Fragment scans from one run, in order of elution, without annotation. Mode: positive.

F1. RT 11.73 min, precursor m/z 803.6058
#1 130.016 : 11
#2 159.002 : 28
#3 227.006 : 100
#4 266.023 : 14
#5 279.257 : 14
#6 363.006 : 20
#7 431.012 : 42
#8 509.056 : 11
#9 547.524 : 31
#10 548.535 : 18
#11 573.550 : 23
#12 635.035 : 14
#13 665.089 : 12
#14 799.668 : 20

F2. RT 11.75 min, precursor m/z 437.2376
#1 139.184 : 25
#2 265.262 : 34
#3 301.130 : 28
#4 319.285 : 30
#5 320.943 : 100
#6 332.719 : 34
#7 369.298 : 35
#8 370.065 : 32
#9 371.254 : 28
#10 406.317 : 28
#11 434.389 : 39
#12 434.844 : 35
#13 435.326 : 74
#14 435.393 : 54

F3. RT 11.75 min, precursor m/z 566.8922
#1 108.916 : 7
#2 109.128 : 8
#3 159.001 : 37
#4 160.001 : 7
#5 195.151 : 9
#6 227.007 : 100
#7 229.186 : 7
#8 239.103 : 7
#9 259.202 : 7
#10 295.007 : 30
#11 363.014 : 36
#12 363.277 : 7
#13 431.014 : 36
#14 563.594 : 7

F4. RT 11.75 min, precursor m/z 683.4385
#1 135.040 : 34
#2 227.004 : 80
#3 260.180 : 34
#4 266.026 : 52
#5 287.252 : 32
#6 298.996 : 39
#7 415.927 : 39
#8 476.075 : 34
#9 522.718 : 59
#10 613.485 : 100
#11 615.490 : 51
#12 681.548 : 41
#13 681.618 : 41
#14 681.689 : 36

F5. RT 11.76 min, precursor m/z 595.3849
#1 158.999 : 23
#2 188.111 : 25
#3 227.009 : 100
#4 252.937 : 39
#5 256.963 : 23
#6 363.015 : 60
#7 390.049 : 26
#8 395.485 : 25
#9 431.025 : 23
#10 503.429 : 24
#11 525.413 : 55
#12 547.413 : 23
#13 550.716 : 31
#14 593.510 : 42

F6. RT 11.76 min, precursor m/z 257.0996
#1 108.006 : 80
#2 111.102 : 93
#3 125.125 : 75
#4 129.074 : 100
#5 142.974 : 70
#6 149.086 : 79
#7 151.107 : 66
#8 174.148 : 66
#9 188.857 : 89
#10 190.950 : 75
#11 209.029 : 84
#12 219.161 : 95
#13 245.168 : 71
#14 255.255 : 80

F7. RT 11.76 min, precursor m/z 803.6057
#1 227.004 : 100
#2 227.029 : 38
#3 266.029 : 27
#4 279.260 : 49
#5 363.012 : 73
#6 431.023 : 51
#7 499.020 : 35
#8 547.528 : 94
#9 548.526 : 67
#10 573.542 : 50
#11 635.026 : 30
#12 799.673 : 37
#13 800.682 : 60
#14 801.694 : 33

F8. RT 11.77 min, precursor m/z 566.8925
#1 159.040 : 20
#2 227.060 : 100
#3 228.068 : 5
#4 229.191 : 4
#5 295.082 : 23
#6 363.104 : 71
#7 364.243 : 5
#8 431.123 : 43
#9 432.135 : 6
#10 433.462 : 4
#11 520.716 : 5
#12 564.593 : 5
#13 564.683 : 7
#14 566.893 : 11

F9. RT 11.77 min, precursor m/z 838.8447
#1 159.041 : 17
#2 179.805 : 11
#3 227.061 : 100
#4 266.098 : 27
#5 363.102 : 37
#6 431.123 : 32
#7 432.123 : 12
#8 522.854 : 12
#9 567.162 : 24
#10 568.168 : 16
#11 635.186 : 46
#12 703.206 : 28
#13 771.221 : 11
#14 772.870 : 15

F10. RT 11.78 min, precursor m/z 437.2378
#1 185.162 : 52
#2 229.258 : 76
#3 252.991 : 99
#4 259.172 : 52
#5 316.723 : 63
#6 321.022 : 100
#7 329.714 : 61
#8 353.318 : 58
#9 371.420 : 69
#10 389.029 : 54
#11 395.297 : 54
#12 422.245 : 69
#13 434.501 : 68
#14 435.424 : 56

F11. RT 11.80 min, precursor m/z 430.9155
#1 133.953 : 8
#2 145.004 : 8
#3 149.100 : 10
#4 159.040 : 44
#5 223.194 : 9
#6 227.060 : 100
#7 228.062 : 8
#8 245.193 : 8
#9 266.076 : 8
#10 355.417 : 7
#11 363.105 : 11
#12 363.134 : 8
#13 374.450 : 7
#14 429.388 : 14

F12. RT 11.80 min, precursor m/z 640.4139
#1 266.088 : 67
#2 274.273 : 68
#3 301.318 : 78
#4 393.355 : 67
#5 402.127 : 94
#6 470.137 : 63
#7 504.598 : 77
#8 569.594 : 88
#9 570.594 : 88
#10 573.615 : 69
#11 606.198 : 65
#12 620.962 : 64
#13 637.822 : 100
#14 638.529 : 87

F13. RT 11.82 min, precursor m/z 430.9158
#1 159.042 : 13
#2 160.046 : 8
#3 168.806 : 7
#4 227.060 : 100
#5 228.064 : 13
#6 295.085 : 9
#7 321.021 : 7
#8 349.351 : 7
#9 363.103 : 14
#10 386.428 : 8
#11 415.454 : 7
#12 428.441 : 9
#13 428.471 : 7
#14 428.954 : 10

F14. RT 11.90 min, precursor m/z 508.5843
#1 107.004 : 28
#2 159.041 : 55
#3 227.060 : 100
#4 243.248 : 27
#5 307.044 : 27
#6 308.999 : 32
#7 370.082 : 29
#8 386.984 : 27
#9 437.454 : 47
#10 438.452 : 40
#11 441.511 : 98
#12 505.751 : 28
#13 506.768 : 46
#14 506.815 : 77

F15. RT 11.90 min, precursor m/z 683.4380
#1 147.147 : 55
#2 172.196 : 48
#3 226.981 : 45
#4 227.058 : 76
#5 229.067 : 48
#6 363.095 : 43
#7 473.145 : 43
#8 481.518 : 47
#9 548.119 : 50
#10 550.751 : 42
#11 613.634 : 100
#12 614.650 : 47
#13 664.777 : 92
#14 681.727 : 65

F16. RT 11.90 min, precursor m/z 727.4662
#1 130.051 : 23
#2 159.040 : 43
#3 182.976 : 24
#4 208.242 : 27
#5 227.056 : 27
#6 295.338 : 24
#7 363.110 : 31
#8 434.925 : 29
#9 515.852 : 23
#10 529.570 : 25
#11 657.673 : 47
#12 685.771 : 100
#13 686.773 : 71
#14 724.823 : 23

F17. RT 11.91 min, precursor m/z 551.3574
#1 145.174 : 85
#2 159.037 : 37
#3 161.209 : 40
#4 227.056 : 61
#5 266.095 : 35
#6 299.116 : 42
#7 331.349 : 46
#8 383.335 : 38
#9 464.743 : 35
#10 466.470 : 37
#11 481.496 : 100
#12 482.504 : 54
#13 503.477 : 37
#14 549.693 : 91

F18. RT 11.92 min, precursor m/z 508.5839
#1 167.101 : 37
#2 188.140 : 40
#3 188.165 : 46
#4 227.005 : 100
#5 242.972 : 43
#6 305.045 : 44
#7 371.198 : 39
#8 441.401 : 94
#9 442.408 : 47
#10 469.301 : 38
#11 476.916 : 43
#12 505.314 : 35
#13 506.410 : 44
#14 506.688 : 44

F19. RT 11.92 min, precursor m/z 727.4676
#1 135.143 : 26
#2 159.002 : 24
#3 175.162 : 24
#4 227.004 : 61
#5 271.047 : 24
#6 402.040 : 24
#7 488.924 : 26
#8 518.473 : 26
#9 540.258 : 24
#10 657.519 : 44
#11 683.577 : 25
#12 685.603 : 100
#13 686.597 : 56
#14 723.689 : 39

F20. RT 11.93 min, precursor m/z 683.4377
#1 147.101 : 44
#2 153.961 : 46
#3 181.210 : 57
#4 216.970 : 53
#5 227.006 : 83
#6 297.280 : 47
#7 320.939 : 64
#8 355.149 : 48
#9 429.192 : 72
#10 448.012 : 45
#11 680.110 : 50
#12 680.936 : 46
#13 681.545 : 55
#14 681.579 : 100

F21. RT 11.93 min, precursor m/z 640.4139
#1 126.097 : 57
#2 130.021 : 60
#3 133.023 : 56
#4 158.999 : 100
#5 227.006 : 71
#6 267.037 : 49
#7 295.005 : 77
#8 330.174 : 60
#9 411.472 : 49
#10 569.459 : 68
#11 570.464 : 72
#12 581.583 : 52
#13 637.668 : 64
#14 638.525 : 76

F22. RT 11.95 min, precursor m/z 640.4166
#1 226.952 : 100
#2 265.966 : 55
#3 273.134 : 50
#4 283.255 : 69
#5 325.309 : 62
#6 338.262 : 53
#7 357.358 : 50
#8 436.947 : 50
#9 541.992 : 49
#10 569.305 : 97
#11 570.322 : 60
#12 599.329 : 60
#13 637.420 : 83
#14 638.450 : 49

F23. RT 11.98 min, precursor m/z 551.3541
#1 254.198 : 32
#2 271.188 : 32
#3 292.308 : 34
#4 295.269 : 37
#5 481.379 : 100
#6 482.380 : 48
#7 482.424 : 36
#8 483.382 : 47
#9 493.650 : 30
#10 503.388 : 47
#11 509.686 : 49
#12 521.420 : 32
#13 548.699 : 39
#14 549.463 : 48

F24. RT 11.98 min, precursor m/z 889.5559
#1 159.000 : 28
#2 227.005 : 100
#3 266.029 : 41
#4 363.013 : 58
#5 494.682 : 33
#6 495.692 : 46
#7 499.032 : 25
#8 521.350 : 25
#9 539.378 : 45
#10 577.379 : 63
#11 595.399 : 36
#12 829.717 : 50
#13 885.792 : 34
#14 887.764 : 40

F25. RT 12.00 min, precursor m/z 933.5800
#1 227.061 : 100
#2 363.101 : 39
#3 487.448 : 41
#4 494.802 : 46
#5 495.810 : 43
#6 545.512 : 39
#7 549.514 : 71
#8 550.524 : 79
#9 574.536 : 37
#10 575.541 : 35
#11 636.601 : 75
#12 637.601 : 47
#13 665.612 : 58
#14 703.205 : 40

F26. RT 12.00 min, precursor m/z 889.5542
#1 159.040 : 76
#2 227.061 : 88
#3 363.103 : 80
#4 431.122 : 96
#5 475.439 : 57
#6 495.805 : 61
#7 517.476 : 72
#8 534.528 : 59
#9 538.188 : 62
#10 539.500 : 55
#11 595.551 : 57
#12 635.184 : 68
#13 829.922 : 100
#14 830.934 : 73

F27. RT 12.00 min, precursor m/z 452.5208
#1 66.054 : 65
#2 147.046 : 69
#3 201.046 : 69
#4 217.026 : 80
#5 219.019 : 82
#6 289.239 : 93
#7 356.423 : 78
#8 384.384 : 71
#9 387.407 : 82
#10 409.190 : 100
#11 409.254 : 65
#12 412.907 : 67
#13 420.454 : 73
#14 450.388 : 80

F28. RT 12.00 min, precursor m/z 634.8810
#1 159.039 : 76
#2 161.045 : 11
#3 185.015 : 9
#4 198.079 : 12
#5 227.058 : 100
#6 228.064 : 21
#7 266.090 : 9
#8 271.207 : 11
#9 363.101 : 85
#10 431.122 : 45
#11 486.678 : 13
#12 499.150 : 25
#13 567.163 : 10
#14 569.586 : 31

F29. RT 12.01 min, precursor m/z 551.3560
#1 106.118 : 42
#2 147.159 : 32
#3 148.192 : 33
#4 227.058 : 35
#5 287.282 : 49
#6 336.413 : 32
#7 417.447 : 32
#8 481.495 : 69
#9 503.494 : 33
#10 508.797 : 100
#11 509.800 : 66
#12 548.623 : 42
#13 549.552 : 35
#14 549.750 : 32

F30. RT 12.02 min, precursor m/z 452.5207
#1 227.055 : 59
#2 252.994 : 61
#3 271.040 : 65
#4 276.300 : 100
#5 285.102 : 67
#6 287.264 : 70
#7 317.139 : 67
#8 384.375 : 58
#9 389.048 : 63
#10 409.249 : 57
#11 414.489 : 58
#12 419.441 : 76
#13 450.398 : 58
#14 450.463 : 59

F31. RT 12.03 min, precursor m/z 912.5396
#1 130.053 : 12
#2 227.061 : 23
#3 367.371 : 13
#4 440.183 : 13
#5 440.375 : 12
#6 457.058 : 13
#7 494.808 : 100
#8 495.808 : 42
#9 513.493 : 12
#10 579.527 : 16
#11 606.195 : 16
#12 620.781 : 13
#13 639.254 : 12
#14 742.238 : 16

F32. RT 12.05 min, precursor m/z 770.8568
#1 159.041 : 36
#2 181.177 : 10
#3 227.061 : 100
#4 244.253 : 9
#5 363.103 : 30
#6 419.451 : 9
#7 431.121 : 37
#8 499.141 : 31
#9 567.166 : 21
#10 568.198 : 10
#11 650.232 : 9
#12 701.742 : 9
#13 703.213 : 11
#14 767.905 : 11

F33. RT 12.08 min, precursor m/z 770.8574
#1 108.132 : 15
#2 227.061 : 100
#3 266.094 : 30
#4 295.085 : 44
#5 363.102 : 91
#6 431.126 : 75
#7 447.479 : 17
#8 499.139 : 61
#9 567.166 : 43
#10 606.189 : 19
#11 612.041 : 16
#12 635.187 : 93
#13 636.209 : 15
#14 703.208 : 39

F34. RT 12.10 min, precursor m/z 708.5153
#1 227.003 : 14
#2 383.235 : 9
#3 439.307 : 18
#4 440.318 : 15
#5 495.382 : 100
#6 496.388 : 42
#7 497.391 : 16
#8 551.458 : 55
#9 552.467 : 24
#10 607.535 : 19
#11 608.540 : 9
#12 663.613 : 67
#13 664.617 : 48
#14 665.614 : 13

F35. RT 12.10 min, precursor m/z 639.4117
#1 130.018 : 32
#2 172.094 : 32
#3 227.004 : 42
#4 249.299 : 42
#5 266.020 : 34
#6 363.010 : 36
#7 431.025 : 36
#8 455.408 : 31
#9 466.395 : 32
#10 553.442 : 36
#11 569.448 : 100
#12 575.503 : 37
#13 636.806 : 39
#14 637.672 : 40

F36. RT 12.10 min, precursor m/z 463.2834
#1 158.999 : 39
#2 214.162 : 24
#3 227.007 : 100
#4 291.291 : 23
#5 350.890 : 25
#6 373.304 : 26
#7 393.308 : 31
#8 415.357 : 27
#9 419.372 : 25
#10 419.413 : 41
#11 428.333 : 25
#12 461.267 : 44
#13 461.395 : 24
#14 463.288 : 59

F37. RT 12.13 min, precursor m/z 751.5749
#1 159.005 : 9
#2 199.249 : 7
#3 227.008 : 25
#4 342.297 : 7
#5 347.116 : 7
#6 363.015 : 7
#7 419.352 : 10
#8 521.506 : 14
#9 596.926 : 7
#10 664.618 : 14
#11 683.604 : 9
#12 685.602 : 100
#13 686.608 : 25
#14 703.051 : 8

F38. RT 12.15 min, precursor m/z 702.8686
#1 159.040 : 51
#2 227.060 : 98
#3 266.093 : 24
#4 363.103 : 20
#5 431.124 : 99
#6 432.129 : 15
#7 439.415 : 28
#8 495.507 : 100
#9 499.144 : 31
#10 551.600 : 65
#11 567.167 : 27
#12 607.688 : 41
#13 639.728 : 15
#14 663.775 : 48

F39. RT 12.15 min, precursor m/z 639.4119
#1 130.053 : 46
#2 159.033 : 48
#3 227.059 : 45
#4 325.839 : 45
#5 355.020 : 54
#6 363.347 : 47
#7 432.102 : 49
#8 437.067 : 45
#9 553.614 : 61
#10 566.487 : 53
#11 569.590 : 100
#12 570.594 : 47
#13 595.765 : 53
#14 637.677 : 61

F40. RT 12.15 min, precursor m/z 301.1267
#1 129.131 : 47
#2 163.078 : 45
#3 171.106 : 66
#4 232.218 : 47
#5 253.122 : 58
#6 264.245 : 58
#7 283.311 : 100
#8 299.290 : 81
#9 299.369 : 36

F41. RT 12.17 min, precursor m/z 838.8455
#1 159.042 : 13
#2 173.162 : 100
#3 174.209 : 10
#4 176.227 : 10
#5 227.061 : 79
#6 363.100 : 26
#7 499.145 : 9
#8 567.160 : 37
#9 635.198 : 13
#10 685.785 : 10
#11 703.223 : 15
#12 704.206 : 12
#13 771.236 : 14
#14 771.868 : 19

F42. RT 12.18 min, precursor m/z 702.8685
#1 159.041 : 36
#2 227.061 : 71
#3 228.064 : 12
#4 363.103 : 35
#5 431.123 : 86
#6 433.134 : 15
#7 439.414 : 30
#8 472.478 : 9
#9 495.508 : 100
#10 499.146 : 22
#11 551.600 : 76
#12 567.169 : 10
#13 607.686 : 11
#14 663.779 : 57

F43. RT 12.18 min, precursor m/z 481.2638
#1 100.123 : 40
#2 209.147 : 36
#3 246.234 : 42
#4 331.330 : 46
#5 351.392 : 40
#6 416.478 : 47
#7 425.464 : 37
#8 436.424 : 42
#9 441.511 : 100
#10 462.723 : 39
#11 463.490 : 36
#12 479.379 : 45
#13 479.440 : 37
#14 479.501 : 37

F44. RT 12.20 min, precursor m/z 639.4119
#1 130.052 : 44
#2 159.039 : 41
#3 227.060 : 69
#4 228.077 : 43
#5 232.211 : 48
#6 244.227 : 39
#7 295.081 : 47
#8 295.803 : 47
#9 316.335 : 40
#10 437.356 : 45
#11 501.490 : 38
#12 569.598 : 100
#13 570.608 : 47
#14 637.712 : 43

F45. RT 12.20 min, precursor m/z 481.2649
#1 130.029 : 65
#2 210.220 : 100
#3 265.297 : 77
#4 304.307 : 61
#5 308.314 : 51
#6 363.346 : 56
#7 395.359 : 52
#8 413.462 : 51
#9 441.515 : 94
#10 446.498 : 55
#11 478.542 : 79
#12 478.793 : 56
#13 479.484 : 48
#14 479.530 : 46

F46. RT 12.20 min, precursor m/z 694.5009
#1 227.065 : 25
#2 353.066 : 16
#3 362.372 : 23
#4 439.418 : 25
#5 489.130 : 16
#6 495.506 : 63
#7 496.521 : 26
#8 551.602 : 19
#9 552.602 : 19
#10 607.681 : 24
#11 663.780 : 100
#12 664.787 : 47
#13 691.791 : 15
#14 692.125 : 17

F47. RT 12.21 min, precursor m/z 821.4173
#1 115.132 : 9
#2 159.040 : 17
#3 161.196 : 8
#4 162.205 : 15
#5 227.001 : 9
#6 227.063 : 24
#7 269.084 : 9
#8 402.453 : 8
#9 489.102 : 9
#10 567.180 : 12
#11 685.773 : 100
#12 686.776 : 45
#13 687.783 : 12
#14 818.923 : 10

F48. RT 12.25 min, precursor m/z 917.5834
#1 257.225 : 100
#2 266.096 : 22
#3 503.492 : 30
#4 504.507 : 22
#5 521.517 : 21
#6 565.526 : 26
#7 579.550 : 25
#8 580.556 : 36
#9 592.549 : 23
#10 593.567 : 26
#11 606.552 : 34
#12 607.549 : 42
#13 639.607 : 41
#14 640.606 : 21

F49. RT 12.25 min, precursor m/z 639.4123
#1 227.062 : 48
#2 228.065 : 38
#3 245.047 : 37
#4 266.092 : 52
#5 386.363 : 38
#6 441.185 : 38
#7 510.811 : 36
#8 535.296 : 36
#9 569.593 : 72
#10 570.599 : 38
#11 636.822 : 42
#12 637.013 : 36
#13 637.711 : 100
#14 637.832 : 55

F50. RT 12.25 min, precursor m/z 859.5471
#1 91.025 : 50
#2 130.057 : 52
#3 159.043 : 62
#4 201.176 : 47
#5 201.207 : 44
#6 227.065 : 75
#7 266.093 : 45
#8 363.103 : 100
#9 381.102 : 45
#10 431.119 : 46
#11 445.175 : 45
#12 508.829 : 49
#13 598.675 : 46
#14 603.590 : 76

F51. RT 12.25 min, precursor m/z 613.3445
#1 108.134 : 69
#2 109.138 : 100
#3 122.159 : 65
#4 136.183 : 53
#5 259.265 : 52
#6 266.102 : 51
#7 407.148 : 57
#8 445.393 : 53
#9 476.666 : 56
#10 499.149 : 53
#11 521.836 : 53
#12 600.166 : 52
#13 609.969 : 55
#14 610.231 : 57

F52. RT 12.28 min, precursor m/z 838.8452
#1 159.043 : 13
#2 173.158 : 13
#3 227.061 : 100
#4 295.088 : 15
#5 363.101 : 10
#6 425.480 : 11
#7 431.123 : 18
#8 499.151 : 17
#9 567.167 : 37
#10 606.204 : 9
#11 635.188 : 15
#12 703.208 : 19
#13 771.247 : 20
#14 771.853 : 23

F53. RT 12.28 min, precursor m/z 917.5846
#1 227.062 : 100
#2 257.221 : 32
#3 460.452 : 26
#4 503.494 : 37
#5 521.520 : 48
#6 532.501 : 28
#7 552.541 : 31
#8 565.515 : 36
#9 579.542 : 58
#10 580.550 : 68
#11 591.545 : 28
#12 607.555 : 53
#13 639.590 : 31
#14 799.939 : 31

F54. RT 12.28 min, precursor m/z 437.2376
#1 184.980 : 47
#2 227.273 : 77
#3 252.993 : 62
#4 301.143 : 100
#5 305.119 : 58
#6 316.791 : 72
#7 369.418 : 73
#8 371.361 : 60
#9 371.415 : 68
#10 372.347 : 63
#11 393.400 : 58
#12 433.264 : 68
#13 434.475 : 65
#14 435.422 : 75

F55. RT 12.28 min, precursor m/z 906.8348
#1 159.040 : 35
#2 227.061 : 100
#3 295.085 : 27
#4 363.096 : 64
#5 431.125 : 46
#6 499.142 : 21
#7 520.508 : 22
#8 567.164 : 34
#9 635.184 : 39
#10 703.199 : 30
#11 771.240 : 27
#12 839.244 : 24
#13 904.008 : 53
#14 905.010 : 54

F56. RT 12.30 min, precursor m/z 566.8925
#1 159.041 : 48
#2 227.061 : 100
#3 266.092 : 18
#4 295.081 : 24
#5 363.101 : 66
#6 431.121 : 39
#7 461.137 : 9
#8 510.813 : 19
#9 530.785 : 28
#10 548.847 : 11
#11 551.869 : 9
#12 564.620 : 12
#13 564.886 : 12
#14 566.890 : 13

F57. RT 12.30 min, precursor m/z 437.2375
#1 133.150 : 81
#2 159.043 : 100
#3 193.137 : 75
#4 206.231 : 68
#5 227.059 : 75
#6 233.110 : 74
#7 243.162 : 75
#8 265.232 : 90
#9 266.095 : 82
#10 301.314 : 79
#11 371.397 : 79
#12 405.875 : 82
#13 434.108 : 67
#14 434.502 : 90

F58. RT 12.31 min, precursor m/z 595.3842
#1 159.040 : 30
#2 227.060 : 100
#3 241.046 : 25
#4 389.038 : 38
#5 402.129 : 25
#6 431.118 : 43
#7 517.953 : 26
#8 525.540 : 79
#9 530.787 : 36
#10 549.258 : 26
#11 552.841 : 28
#12 558.830 : 46
#13 593.627 : 27
#14 593.794 : 42

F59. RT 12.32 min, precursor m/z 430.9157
#1 91.018 : 6
#2 130.046 : 4
#3 159.040 : 15
#4 227.059 : 100
#5 228.057 : 3
#6 229.068 : 4
#7 293.340 : 5
#8 295.080 : 9
#9 295.160 : 5
#10 363.104 : 6
#11 428.441 : 7
#12 429.380 : 9

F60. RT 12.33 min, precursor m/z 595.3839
#1 116.137 : 38
#2 159.039 : 60
#3 184.977 : 63
#4 199.190 : 62
#5 201.046 : 41
#6 217.217 : 43
#7 227.061 : 100
#8 259.085 : 41
#9 278.117 : 42
#10 363.098 : 57
#11 431.141 : 47
#12 525.538 : 58
#13 530.783 : 68
#14 558.829 : 45

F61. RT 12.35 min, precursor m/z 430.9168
#1 91.019 : 5
#2 133.152 : 6
#3 159.039 : 34
#4 204.180 : 5
#5 227.060 : 100
#6 228.059 : 8
#7 266.085 : 5
#8 295.115 : 5
#9 359.383 : 5
#10 359.436 : 5
#11 400.410 : 5
#12 416.471 : 6
#13 428.921 : 6
#14 429.385 : 5

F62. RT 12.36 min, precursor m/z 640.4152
#1 108.132 : 90
#2 154.053 : 41
#3 201.043 : 41
#4 203.157 : 43
#5 227.055 : 57
#6 363.414 : 52
#7 376.377 : 40
#8 437.411 : 49
#9 447.069 : 50
#10 470.145 : 41
#11 504.252 : 52
#12 569.577 : 67
#13 570.596 : 100
#14 637.675 : 44

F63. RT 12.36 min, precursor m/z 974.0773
#1 227.060 : 66
#2 295.076 : 16
#3 363.103 : 40
#4 431.125 : 41
#5 466.763 : 22
#6 494.804 : 100
#7 495.809 : 52
#8 496.814 : 26
#9 499.140 : 19
#10 567.187 : 12
#11 703.199 : 32
#12 742.233 : 12
#13 839.236 : 17
#14 907.267 : 16

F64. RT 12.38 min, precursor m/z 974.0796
#1 159.039 : 8
#2 227.059 : 54
#3 266.088 : 9
#4 295.082 : 8
#5 363.100 : 17
#6 364.104 : 6
#7 431.122 : 13
#8 466.760 : 23
#9 467.770 : 10
#10 494.804 : 100
#11 495.805 : 42
#12 496.813 : 7
#13 508.823 : 8
#14 703.207 : 13

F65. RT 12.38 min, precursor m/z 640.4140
#1 130.844 : 35
#2 201.226 : 33
#3 227.056 : 100
#4 270.117 : 31
#5 380.467 : 45
#6 431.122 : 36
#7 435.169 : 32
#8 441.099 : 40
#9 509.158 : 32
#10 551.605 : 32
#11 569.576 : 85
#12 570.595 : 45
#13 599.830 : 33
#14 638.535 : 32

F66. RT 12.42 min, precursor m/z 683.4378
#1 172.198 : 48
#2 201.172 : 58
#3 209.143 : 46
#4 227.065 : 100
#5 266.084 : 47
#6 282.195 : 45
#7 393.888 : 46
#8 429.301 : 55
#9 514.470 : 45
#10 568.165 : 45
#11 613.655 : 88
#12 614.640 : 90
#13 642.978 : 47
#14 643.755 : 44

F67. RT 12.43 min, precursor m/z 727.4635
#1 222.082 : 24
#2 227.061 : 61
#3 266.096 : 24
#4 295.086 : 20
#5 367.088 : 25
#6 431.118 : 22
#7 525.086 : 22
#8 579.343 : 20
#9 610.102 : 22
#10 657.685 : 46
#11 663.790 : 33
#12 685.772 : 100
#13 686.776 : 55
#14 687.783 : 22

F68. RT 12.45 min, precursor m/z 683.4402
#1 159.038 : 50
#2 198.072 : 59
#3 227.063 : 74
#4 266.093 : 70
#5 353.081 : 50
#6 431.125 : 82
#7 569.083 : 68
#8 613.652 : 100
#9 616.656 : 53
#10 650.757 : 61
#11 663.787 : 57
#12 664.789 : 67
#13 680.822 : 74
#14 681.784 : 59

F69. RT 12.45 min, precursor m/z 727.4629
#1 159.040 : 39
#2 199.097 : 29
#3 227.067 : 43
#4 251.187 : 29
#5 266.093 : 39
#6 337.100 : 32
#7 421.092 : 42
#8 460.117 : 42
#9 525.089 : 43
#10 561.528 : 30
#11 593.099 : 32
#12 612.697 : 33
#13 685.775 : 100
#14 686.777 : 40

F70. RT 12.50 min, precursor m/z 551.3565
#1 159.041 : 12
#2 227.064 : 14
#3 385.397 : 9
#4 448.006 : 9
#5 481.498 : 26
#6 482.491 : 9
#7 483.494 : 8
#8 508.792 : 100
#9 509.798 : 44
#10 514.562 : 8
#11 548.736 : 10
#12 549.127 : 11
#13 549.610 : 15
#14 549.748 : 12

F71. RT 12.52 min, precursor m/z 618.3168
#1 315.058 : 100
#2 317.055 : 50
#3 318.058 : 12
#4 333.067 : 67
#5 334.073 : 14
#6 335.066 : 23
#7 521.227 : 79
#8 522.227 : 25
#9 523.226 : 40
#10 524.229 : 29
#11 563.261 : 13
#12 577.287 : 80
#13 578.293 : 30
#14 579.286 : 22

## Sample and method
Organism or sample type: Cyanobacteria
Mass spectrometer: maXis
Preparation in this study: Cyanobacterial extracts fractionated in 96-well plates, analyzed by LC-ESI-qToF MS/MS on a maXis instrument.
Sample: method: LC-ESI-qToF MS/MS, maXis
Title: Cyanobacteria
